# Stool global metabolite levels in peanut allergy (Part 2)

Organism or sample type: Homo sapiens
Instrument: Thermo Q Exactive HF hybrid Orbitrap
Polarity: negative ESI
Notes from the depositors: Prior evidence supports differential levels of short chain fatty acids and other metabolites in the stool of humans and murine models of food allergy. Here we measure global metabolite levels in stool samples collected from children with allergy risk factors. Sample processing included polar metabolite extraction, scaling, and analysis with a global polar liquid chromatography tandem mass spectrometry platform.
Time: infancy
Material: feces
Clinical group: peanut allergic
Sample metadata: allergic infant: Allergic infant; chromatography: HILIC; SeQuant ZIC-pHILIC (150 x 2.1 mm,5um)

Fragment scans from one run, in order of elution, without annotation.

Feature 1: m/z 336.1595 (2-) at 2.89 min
mz,intensity
497.2961,44
479.2837,18
463.2891,7
336.1602,999
113.0235,21
112.0156,22
96.9591,270
87.0077,12
85.0285,29
79.9562,14
75.0077,61
71.0128,15
59.0128,9
57.0336,6

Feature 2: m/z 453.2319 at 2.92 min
mz,intensity
453.2326,999
96.9592,763
79.9563,51

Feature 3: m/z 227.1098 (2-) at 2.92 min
mz,intensity
357.2725,21
355.2653,29
313.1296,8
227.1137,999
98.9630,26
98.9547,132
97.9579,5
96.9591,138
81.9522,9
79.9563,10

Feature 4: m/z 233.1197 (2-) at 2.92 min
mz,intensity
369.2820,10
325.1494,23
311.1343,11
233.1204,999
120.0810,7
96.9591,188
95.9509,6
79.9562,12

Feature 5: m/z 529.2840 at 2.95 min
mz,intensity
529.2850,999
96.9591,539
95.9514,16
79.9563,78

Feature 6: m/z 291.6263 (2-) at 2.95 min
mz,intensity
539.2580,61
495.2687,77
480.2451,77
291.6251,832
286.1283,789
285.1249,832
269.6296,52
254.1383,929
253.1350,999
242.1380,131
241.1349,167
239.1160,78
238.1082,57
237.1013,54
213.1024,90
122.0605,95
96.9588,48
59.0125,67

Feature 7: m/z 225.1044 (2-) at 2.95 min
mz,intensity
225.1045,999
96.9591,346
95.9515,11
79.9563,51

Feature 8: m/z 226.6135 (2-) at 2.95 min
mz,intensity
356.2686,41
312.1354,10
226.6140,999
98.9549,15
97.9582,9
96.9591,274
79.9564,22

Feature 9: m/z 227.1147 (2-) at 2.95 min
mz,intensity
357.2723,20
355.2653,27
313.1341,8
227.1139,999
98.9632,25
98.9549,125
97.9584,6
96.9591,143
81.9520,8
79.9563,10

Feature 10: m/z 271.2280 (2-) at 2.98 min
mz,intensity
271.2284,999
96.9592,9
59.0129,13

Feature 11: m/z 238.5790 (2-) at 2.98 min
mz,intensity
380.1986,64
238.5794,999
98.9550,24
97.9582,15
96.9592,607
79.9563,28

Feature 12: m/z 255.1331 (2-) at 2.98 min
mz,intensity
255.1337,999
225.1044,8
205.0886,104
96.9591,255
95.9514,25
79.9564,37
74.0235,10

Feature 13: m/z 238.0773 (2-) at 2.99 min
mz,intensity
379.1953,60
238.0777,999
96.9591,614
79.9563,27

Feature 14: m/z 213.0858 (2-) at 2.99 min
mz,intensity
347.2186,21
346.2155,324
269.0500,22
243.0331,25
213.0859,850
189.0921,28
183.1388,75
163.0760,238
79.9563,999

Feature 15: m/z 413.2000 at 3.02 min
mz,intensity
413.2014,999
98.9549,28
96.9592,588
79.9564,48

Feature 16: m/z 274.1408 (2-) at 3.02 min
mz,intensity
489.2693,5
435.2209,12
287.1332,7
274.1415,999
96.9591,75
95.9512,17
79.9564,10

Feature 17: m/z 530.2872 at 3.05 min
mz,intensity
530.2886,999
96.9591,481
95.9514,17
79.9563,77

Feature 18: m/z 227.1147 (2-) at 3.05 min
mz,intensity
357.2734,18
355.2645,24
313.1370,8
227.1141,999
98.9632,24
98.9549,128
96.9591,157
81.9520,9
79.9563,13

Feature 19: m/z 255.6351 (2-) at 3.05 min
mz,intensity
255.6354,999
205.5905,20
98.9549,8
96.9591,204
95.9512,19
79.9564,43

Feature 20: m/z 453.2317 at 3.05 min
mz,intensity
453.2326,999
96.9592,762
79.9563,47

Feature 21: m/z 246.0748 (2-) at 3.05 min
mz,intensity
395.1903,35
246.0751,999
98.9551,20
96.9591,383
80.9642,29
79.9563,115

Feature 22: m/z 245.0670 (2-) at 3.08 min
mz,intensity
245.0673,653
96.9592,999
80.9641,29
79.9563,150

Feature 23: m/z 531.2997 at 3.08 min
mz,intensity
531.2999,999
98.9550,22
96.9591,499
95.9513,15
79.9563,72

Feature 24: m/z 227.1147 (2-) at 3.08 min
mz,intensity
357.2726,19
355.2649,25
313.1353,7
227.1143,999
98.9631,20
98.9550,127
96.9591,154
81.9522,7
79.9564,12

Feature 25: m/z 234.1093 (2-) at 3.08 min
mz,intensity
409.2060,83
371.2521,49
369.2439,49
327.1269,13
234.1085,999
98.9626,25
98.9542,113
96.9591,336
95.9509,8
79.9563,48
59.0128,46

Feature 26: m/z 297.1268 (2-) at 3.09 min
mz,intensity
297.1264,999
183.0112,11
98.9549,21
96.9591,513
79.9563,56

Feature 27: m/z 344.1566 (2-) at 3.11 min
mz,intensity
513.2887,18
495.2783,20
344.1575,999
256.1390,6
113.0236,18
112.0151,7
96.9591,243
87.0074,10
85.0285,17
79.9563,15
75.0077,45
72.9917,5
71.0128,16
59.0127,14

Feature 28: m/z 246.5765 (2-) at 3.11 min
mz,intensity
396.1916,41
394.1781,14
246.5769,999
226.1124,82
98.9632,13
98.9549,66
97.9584,12
96.9591,441
80.9641,26
79.9563,95

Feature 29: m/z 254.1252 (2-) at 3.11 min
mz,intensity
254.1244,815
240.1280,188
96.9591,999
95.9512,56
79.9564,65

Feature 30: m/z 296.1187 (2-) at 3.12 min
mz,intensity
296.1199,999
96.9591,506
95.9512,23
79.9563,59

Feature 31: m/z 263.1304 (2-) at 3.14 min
mz,intensity
453.2323,130
263.1309,999
254.1262,16
248.1288,54
248.1045,18
240.1287,13
233.0817,22
205.0885,107
195.0662,10
96.9591,369
95.9510,13
79.9563,39
73.0284,144

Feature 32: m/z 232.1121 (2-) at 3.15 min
mz,intensity
232.1134,999
188.1043,17
96.9591,695
95.9517,32
79.9564,85

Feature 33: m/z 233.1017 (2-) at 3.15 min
mz,intensity
370.2472,26
369.2439,453
233.1020,323
96.9591,999
79.9563,26

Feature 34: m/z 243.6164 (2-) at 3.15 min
mz,intensity
243.6167,999
132.9436,5
96.9591,162
79.9563,22

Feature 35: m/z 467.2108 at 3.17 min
mz,intensity
467.2080,274
96.9591,999
79.9564,47

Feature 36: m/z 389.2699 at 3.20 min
mz,intensity
389.2707,999

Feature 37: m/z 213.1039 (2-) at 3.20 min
mz,intensity
383.2228,57
382.2192,352
368.1981,56
367.1956,429
346.2158,180
301.1483,201
300.1399,97
288.1390,90
287.1327,311
286.1249,96
273.1172,347
233.0856,80
219.0696,138
213.1031,958
163.0761,144
96.9591,789
95.9513,651
79.9563,999

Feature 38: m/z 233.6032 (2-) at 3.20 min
mz,intensity
370.2474,398
369.2439,36
233.6024,374
98.9550,41
97.9581,26
96.9591,999
79.9563,30

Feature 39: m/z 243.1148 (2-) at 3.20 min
mz,intensity
243.1150,999
96.9591,166
79.9563,26

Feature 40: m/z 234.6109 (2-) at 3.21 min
mz,intensity
411.2205,10
410.2079,16
372.2582,29
371.2518,7
370.2483,41
328.1315,9
234.6114,999
98.9629,18
98.9547,86
97.9581,7
96.9592,257
95.9509,8
79.9563,40
59.0125,11

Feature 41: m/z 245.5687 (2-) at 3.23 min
mz,intensity
394.1779,250
245.5690,194
98.9549,24
97.9581,28
96.9592,999
79.9563,45

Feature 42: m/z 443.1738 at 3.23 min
mz,intensity
443.1744,999
96.9591,239
80.9642,92
79.9563,122

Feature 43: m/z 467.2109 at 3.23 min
mz,intensity
467.2100,294
96.9591,999
79.9563,49

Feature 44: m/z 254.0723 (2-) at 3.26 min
mz,intensity
411.1851,32
254.0724,999
98.9550,11
96.9591,527
79.9563,31

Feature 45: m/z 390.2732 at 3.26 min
mz,intensity
390.2740,999

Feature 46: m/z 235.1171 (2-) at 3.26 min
mz,intensity
411.2209,17
373.2733,6
371.2536,5
329.1438,20
235.1169,999
220.1471,8
136.9903,9
98.9627,7
98.9545,32
96.9591,129
95.9510,10
79.9563,58
59.0127,8

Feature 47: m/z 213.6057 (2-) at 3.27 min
mz,intensity
383.2234,354
368.1991,458
347.2179,75
302.1517,149
301.1445,122
288.1376,217
287.1308,139
274.1209,215
273.1168,134
234.0885,36
220.0723,42
219.0688,36
213.6073,999
98.9543,38
96.9591,813
95.9513,616
81.9519,34
79.9564,637

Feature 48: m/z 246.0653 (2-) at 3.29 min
mz,intensity
395.1895,112
98.9549,75
96.9592,999
79.9563,63

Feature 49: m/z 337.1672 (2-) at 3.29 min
mz,intensity
599.3262,18
499.3102,69
337.1675,999
328.1626,13
113.0234,22
98.9545,11
96.9592,179
95.9513,21
85.0285,50
79.9564,30
75.0078,80
72.9916,6
71.0126,10
57.0333,10

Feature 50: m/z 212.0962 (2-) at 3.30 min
mz,intensity
217.0538,19
212.0965,999
96.9591,324
95.9512,15
79.9563,45

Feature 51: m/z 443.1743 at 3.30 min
mz,intensity
443.1743,999
96.9591,221
80.9642,111
79.9563,129

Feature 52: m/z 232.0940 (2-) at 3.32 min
mz,intensity
232.0936,569
192.1149,20
146.0810,31
98.9551,65
96.9591,999
82.9597,21
81.9521,42
80.9642,46
79.9563,188

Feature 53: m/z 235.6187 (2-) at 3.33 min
mz,intensity
412.2222,7
374.2756,9
372.2611,8
330.1451,9
329.1418,7
235.6188,999
98.9630,12
98.9546,54
96.9592,140
95.9512,7
79.9563,34

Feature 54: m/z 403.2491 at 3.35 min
mz,intensity
403.2499,999
385.2396,17
289.2170,6
147.0809,9
109.0647,6
71.0492,6
69.0336,10

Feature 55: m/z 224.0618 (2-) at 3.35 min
mz,intensity
224.0620,999
96.9591,630
79.9563,64

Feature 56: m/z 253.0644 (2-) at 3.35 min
mz,intensity
426.1697,6
425.1664,7
409.1698,30
253.0649,999
245.0850,9
96.9591,256
80.9641,57
79.9563,149

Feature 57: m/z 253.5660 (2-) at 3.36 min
mz,intensity
427.1766,5
426.1675,7
410.1732,27
253.5665,999
97.9580,9
96.9591,272
80.9642,56
79.9563,148

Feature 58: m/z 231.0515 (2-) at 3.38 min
mz,intensity
231.0516,999
96.9591,508
80.9642,164
79.9563,322

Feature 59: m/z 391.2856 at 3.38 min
mz,intensity
391.2858,999

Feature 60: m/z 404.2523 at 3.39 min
mz,intensity
404.2534,999
386.2424,18
71.0489,6
69.0337,8

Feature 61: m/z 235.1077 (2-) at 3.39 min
mz,intensity
373.2717,79
371.2606,49
329.1440,65
313.1493,35
98.9631,58
98.9550,335
96.9591,999
95.9514,37
79.9563,117

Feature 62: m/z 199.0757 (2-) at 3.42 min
mz,intensity
199.0731,501
163.0759,284
155.1072,29
93.0336,289
79.9564,999

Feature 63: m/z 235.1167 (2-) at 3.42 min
mz,intensity
373.2722,13
371.2605,8
329.1442,11
235.1160,999
98.9632,10
98.9550,52
96.9592,185
79.9563,16

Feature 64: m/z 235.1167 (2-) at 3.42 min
mz,intensity
373.2712,14
371.2598,8
329.1447,11
235.1160,999
98.9632,11
98.9549,49
96.9591,171
79.9563,17

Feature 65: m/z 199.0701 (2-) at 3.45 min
mz,intensity
319.1877,27
318.1841,340
199.0723,653
163.0759,295
155.1073,31
93.0336,247
79.9564,999

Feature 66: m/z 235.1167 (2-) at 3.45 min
mz,intensity
373.2730,12
371.2602,6
329.1447,13
235.1164,999
98.9632,7
98.9550,43
96.9592,180
95.9513,6
79.9563,14

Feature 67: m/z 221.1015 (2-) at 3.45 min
mz,intensity
399.2183,29
398.2143,303
384.1944,31
383.1913,313
336.1267,30
317.1432,142
316.1365,62
315.1276,48
304.1367,56
303.1277,220
302.1203,65
289.1121,255
249.0819,57
235.0645,71
221.1025,999
96.9591,893
95.9514,208
79.9564,485

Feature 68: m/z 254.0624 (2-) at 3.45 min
mz,intensity
411.1843,51
98.9633,25
98.9550,144
96.9592,999
82.9599,34
81.9522,81
80.9642,113
79.9564,332

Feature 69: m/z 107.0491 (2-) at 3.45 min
mz,intensity
123.0443,42
107.0493,999
95.0493,14

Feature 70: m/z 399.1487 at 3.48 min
mz,intensity
399.1486,999
319.1920,25
243.0335,29
163.0759,65
150.0678,24
96.9591,17
80.9642,30
79.9564,489

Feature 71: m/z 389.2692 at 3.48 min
mz,intensity
389.2708,999

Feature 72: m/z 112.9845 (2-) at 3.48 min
mz,intensity
112.9846,56
68.9947,999

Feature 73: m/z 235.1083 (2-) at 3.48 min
mz,intensity
373.2738,76
329.1440,74
98.9550,151
96.9591,999
79.9563,75

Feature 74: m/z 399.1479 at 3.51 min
mz,intensity
399.1474,999
319.1918,23
243.0337,30
163.0759,68
150.0679,24
96.9591,57
80.9642,31
79.9564,467
